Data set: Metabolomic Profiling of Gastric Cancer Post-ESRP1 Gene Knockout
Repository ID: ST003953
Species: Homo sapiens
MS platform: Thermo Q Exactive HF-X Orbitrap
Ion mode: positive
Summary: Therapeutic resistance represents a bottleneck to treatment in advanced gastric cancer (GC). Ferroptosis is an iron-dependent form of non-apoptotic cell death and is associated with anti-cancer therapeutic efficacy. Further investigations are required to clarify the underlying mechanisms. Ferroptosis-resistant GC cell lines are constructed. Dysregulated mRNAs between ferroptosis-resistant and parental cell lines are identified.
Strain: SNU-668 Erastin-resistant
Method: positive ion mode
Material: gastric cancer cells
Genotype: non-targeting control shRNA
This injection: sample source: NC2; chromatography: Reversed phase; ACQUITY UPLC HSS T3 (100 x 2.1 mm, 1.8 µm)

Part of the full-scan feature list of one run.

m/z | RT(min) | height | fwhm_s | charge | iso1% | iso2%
407.2757 | 6.67 | 1.3e6 | 6 | - | - | -
478.3889 | 6.67 | 3.5e6 | 4 | - | - | -
211.1933 | 6.67 | 1.9e6 | 28 | - | - | -
330.3363 | 6.67 | 1.7e6 | 4 | - | - | -
588.4146 | 6.67 | 1.7e6 | 5 | - | - | -
509.2778 | 6.67 | 1.7e6 | 7 | - | - | -
130.0862 | 6.67 | 1.6e6 | 28 | - | - | -
316.3200 | 6.67 | 1.5e6 | 9 | - | - | -
342.2252 | 6.67 | 1.3e6 | 15 | - | - | -
409.1821 | 6.67 | 1.2e6 | 2 | - | - | -
452.3680 | 6.67 | 1.2e6 | 4 | - | - | -
172.1330 | 6.67 | 1.1e6 | 8 | - | - | -
71.0736 | 6.67 | 1.1e6 | 2 | - | - | -
410.1651 | 6.67 | 9.6e5 | 3 | - | - | -
565.5657 | 6.68 | 1.0e7 | 3 | 1 | 36 | -
593.5966 | 6.68 | 9.9e6 | 2 | 1 | 42 | -
325.3208 | 6.68 | 3.7e6 | 3 | - | - | -
297.1012 | 6.68 | 2.9e6 | 13 | - | - | -
477.3915 | 6.68 | 1.3e6 | 7 | - | - | -
71.0727 | 6.68 | 1.3e6 | 2 | - | - | -
371.3147 | 6.69 | 1.4e7 | 2 | 1 | 18 | -
619.6123 | 6.69 | 1.3e7 | 3 | 1 | 51 | -
275.2725 | 6.69 | 1.1e7 | 3 | - | - | -
409.2705 | 6.69 | 7.4e6 | 2 | - | - | -
255.2507 | 6.69 | 2.2e6 | 5 | - | - | -
331.1452 | 6.69 | 2.0e6 | 8 | - | - | -
381.2971 | 6.69 | 2.0e6 | 3 | - | - | -
129.1022 | 6.69 | 1.8e6 | 3 | - | - | -
101.0600 | 6.69 | 1.7e6 | 4 | - | - | -
77.5765 | 6.69 | 1.6e6 | 3 | - | - | -
388.3413 | 6.69 | 1.5e6 | 3 | - | - | -
77.5777 | 6.69 | 1.4e6 | 2 | - | - | -
165.1637 | 6.69 | 9.9e5 | 5 | - | - | -
336.3254 | 6.70 | 7.1e6 | 2 | 1 | 23 | -
783.5700 | 6.70 | 4.3e6 | 10 | 1 | 33 | -
332.2917 | 6.70 | 3.0e6 | 3 | - | - | -
589.5653 | 6.70 | 2.8e6 | 5 | 1 | 57 | -
74.0605 | 6.70 | 2.5e6 | 16 | - | - | -
323.2939 | 6.70 | 2.0e6 | 7 | - | - | -
200.2007 | 6.70 | 1.4e6 | 6 | - | - | -
